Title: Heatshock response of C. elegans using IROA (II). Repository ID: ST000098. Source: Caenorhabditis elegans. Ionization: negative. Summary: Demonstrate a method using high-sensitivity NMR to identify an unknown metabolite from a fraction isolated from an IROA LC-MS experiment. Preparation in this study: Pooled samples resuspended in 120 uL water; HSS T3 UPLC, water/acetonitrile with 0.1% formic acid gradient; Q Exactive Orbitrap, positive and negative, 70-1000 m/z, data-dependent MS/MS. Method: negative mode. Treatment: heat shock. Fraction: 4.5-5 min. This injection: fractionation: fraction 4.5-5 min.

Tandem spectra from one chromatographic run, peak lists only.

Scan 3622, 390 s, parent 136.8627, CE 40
136.8625; 644 | 135.0513; 27 | 135.0309; 16 | 134.8651; 499 | 95.0256; 11 | 94.0575; 60 | 94.0385; 34 | 93.0543; 375 | 93.0350; 323 | 92.9205; 39 | 92.0509; 999 | 80.9653; 14

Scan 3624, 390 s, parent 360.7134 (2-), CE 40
592.7032; 24 | 362.7130; 98 | 360.7169; 183 | 310.2343; 19 | 212.6366; 23 | 184.1342; 95 | 174.9559; 30 | 126.9048; 480 | 111.0913; 18 | 75.0282; 26 | 74.0247; 999 | 61.9882; 39 | 53.6643; 17

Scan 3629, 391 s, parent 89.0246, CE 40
89.0247; 999 | 86.7335; 25 | 84.4831; 25 | 83.5312; 26 | 76.9436; 24 | 76.6257; 23 | 75.4912; 24 | 58.1057; 22 | 57.2810; 21

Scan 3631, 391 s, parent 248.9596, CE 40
180.9222; 18 | 154.9738; 17 | 154.9514; 11 | 150.9532; 22 | 150.1908; 12 | 138.9064; 15 | 136.9837; 11 | 136.9322; 14 | 136.9091; 14 | 112.9858; 999 | 93.0354; 16 | 92.9205; 11 | 78.9591; 14 | 73.0297; 13 | 68.9957; 13

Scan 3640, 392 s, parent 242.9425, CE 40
189.0076; 15 | 174.9556; 203 | 147.9644; 23 | 146.9608; 999 | 118.9660; 72

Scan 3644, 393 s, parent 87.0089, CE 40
87.0090; 999 | 63.0442; 119 | 51.0572; 112

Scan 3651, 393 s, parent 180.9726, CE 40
178.8416; 22 | 136.9833; 92 | 112.9857; 999 | 92.9942; 68 | 92.9203; 16 | 86.9865; 20 | 68.9956; 617

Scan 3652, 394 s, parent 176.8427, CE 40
176.8428; 270 | 174.9557; 19 | 147.9641; 58 | 146.9608; 999 | 118.9660; 522

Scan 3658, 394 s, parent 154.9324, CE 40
153.0752; 24 | 111.9880; 14 | 110.9845; 999 | 108.9887; 72 | 89.0247; 12 | 66.9943; 273 | 64.9985; 25 | 57.9755; 21

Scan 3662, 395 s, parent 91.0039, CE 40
89.0248; 999 | 87.7165; 130 | 86.1679; 146 | 72.7747; 129 | 70.5825; 128 | 52.6333; 134 | 50.9544; 114

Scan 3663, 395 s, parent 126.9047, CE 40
126.9048; 999 | 84.9852; 43 | 83.0503; 26 | 82.9896; 176

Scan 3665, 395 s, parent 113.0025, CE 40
113.0033; 11 | 84.9910; 74 | 68.9956; 999

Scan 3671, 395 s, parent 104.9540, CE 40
102.9762; 999 | 87.9256; 486 | 74.9361; 83 | 69.9568; 80 | 61.9881; 170

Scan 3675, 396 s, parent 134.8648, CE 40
134.8651; 999 | 132.8676; 281 | 112.9857; 30 | 107.0369; 20 | 92.9205; 10 | 92.0509; 686 | 92.0257; 22 | 80.9653; 8 | 68.9956; 65

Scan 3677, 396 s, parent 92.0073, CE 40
74.7245; 999 | 57.6998; 911 | 50.0491; 703

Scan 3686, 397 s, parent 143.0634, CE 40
143.0631; 132 | 101.0614; 31 | 100.9537; 40 | 99.0554; 86 | 99.0457; 11 | 98.9724; 15 | 98.9077; 11 | 98.0712; 999 | 97.0678; 288 | 88.0407; 26 | 87.0090; 34 | 85.9304; 64 | 83.0505; 37 | 75.0090; 11 | 59.0138; 14

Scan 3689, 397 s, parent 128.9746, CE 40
128.9746; 199 | 126.9047; 913 | 112.0405; 12 | 111.0449; 13 | 102.9891; 51 | 94.0611; 12 | 88.0408; 14 | 86.0617; 24 | 86.0250; 13 | 85.0297; 25 | 84.9853; 924 | 83.0506; 52 | 83.0368; 11 | 82.9896; 201 | 64.9314; 11 | 61.9881; 999 | 59.0136; 28

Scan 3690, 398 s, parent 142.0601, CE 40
142.0599; 53 | 99.0554; 57 | 98.9073; 16 | 98.0712; 999 | 97.0678; 348 | 96.0646; 30 | 87.0091; 11 | 71.0138; 11

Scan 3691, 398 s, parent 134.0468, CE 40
134.0470; 643 | 112.9855; 205 | 107.0367; 86 | 104.9870; 16 | 92.0509; 999 | 92.0258; 39 | 80.9653; 24 | 68.9956; 494 | 68.0097; 15

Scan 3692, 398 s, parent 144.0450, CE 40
144.0452; 539 | 101.0613; 53 | 100.9537; 52 | 100.9044; 14 | 99.0821; 16 | 99.0553; 64 | 99.0456; 17 | 98.9725; 20 | 98.9072; 28 | 98.0712; 999 | 97.0679; 123 | 88.0407; 38 | 87.0089; 77 | 85.9302; 77 | 85.0300; 10 | 83.0506; 42 | 59.0137; 18

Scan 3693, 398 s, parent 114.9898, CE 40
112.9858; 65 | 102.9891; 25 | 99.9261; 11 | 98.0253; 33 | 84.9909; 75 | 72.0452; 22 | 71.0501; 27 | 69.9990; 20 | 68.9956; 999

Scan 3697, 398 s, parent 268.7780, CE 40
268.7783; 187 | 201.0896; 47 | 156.0974; 31 | 155.0918; 30 | 132.9789; 18 | 126.9048; 999

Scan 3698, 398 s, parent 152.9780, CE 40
152.9781; 23 | 110.9844; 999 | 108.9887; 255 | 66.9943; 225 | 64.9986; 98

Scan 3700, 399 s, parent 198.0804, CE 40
198.0791; 12 | 156.0973; 18 | 155.0921; 488 | 154.0890; 500 | 153.0869; 999 | 152.0816; 682 | 151.0787; 73 | 150.0651; 20 | 142.9464; 39 | 136.0771; 20 | 135.0741; 12 | 134.0705; 70 | 133.0671; 12 | 128.9742; 12 | 126.0938; 128 | 125.0921; 262 | 124.0862; 140 | 124.0777; 18 | 123.0751; 19 | 122.0706; 46 | 112.9857; 37 | 110.9431; 85 | 103.9770; 79 | 99.0774; 186 | 98.0711; 700 | 97.0677; 268 | 96.0646; 39 | 84.9852; 14 | 79.9576; 18 | 78.9593; 13 | 71.0138; 11 | 68.9958; 42 | 61.9881; 65 | 57.9754; 147

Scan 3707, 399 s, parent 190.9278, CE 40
149.0713; 73 | 148.0699; 286 | 147.0666; 503 | 146.9380; 66 | 146.0609; 243 | 129.0538; 23 | 128.0505; 50 | 120.0753; 46 | 119.9152; 12 | 119.0720; 126 | 118.0661; 62 | 116.0504; 27 | 105.9361; 37 | 103.9497; 11 | 103.9206; 199 | 102.9492; 999 | 93.0573; 77 | 93.0543; 61 | 92.0509; 381 | 90.9338; 13 | 87.9255; 334 | 61.9881; 38

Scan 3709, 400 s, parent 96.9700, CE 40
96.9701; 175 | 78.9591; 999

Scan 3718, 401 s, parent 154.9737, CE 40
154.9738; 93 | 153.0754; 34 | 111.9879; 15 | 110.9844; 999 | 108.9888; 66 | 98.0714; 19 | 89.0247; 27 | 66.9943; 247 | 64.9988; 23 | 57.9753; 13

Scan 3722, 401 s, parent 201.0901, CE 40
201.0898; 51 | 158.0035; 10 | 156.0971; 999 | 155.0921; 820 | 154.0894; 178 | 153.0758; 15 | 137.0804; 101 | 136.0769; 25 | 127.0990; 222 | 126.0937; 118 | 125.0833; 18 | 124.0769; 50 | 116.9398; 37 | 115.9312; 11 | 114.9388; 43 | 113.0608; 13 | 112.9401; 71 | 99.0775; 200 | 98.0711; 529 | 97.0679; 103 | 87.0092; 11 | 59.0137; 13 | 57.9754; 300 | 56.0131; 12

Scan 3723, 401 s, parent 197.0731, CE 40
155.0924; 24 | 154.0889; 339 | 153.0869; 999 | 152.0815; 773 | 151.0786; 175 | 150.0762; 13 | 135.0738; 12 | 134.0703; 72 | 133.0669; 13 | 128.9751; 11 | 126.0953; 23 | 125.0923; 190 | 124.0863; 170 | 123.0833; 34 | 123.0748; 11 | 122.0707; 46 | 112.9856; 24 | 110.9432; 59 | 103.9771; 34 | 99.0775; 137 | 98.0710; 423 | 97.0677; 196 | 96.0648; 31 | 93.0544; 10 | 68.9957; 24 | 61.9882; 31

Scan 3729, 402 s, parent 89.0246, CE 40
89.0247; 999 | 62.9855; 29
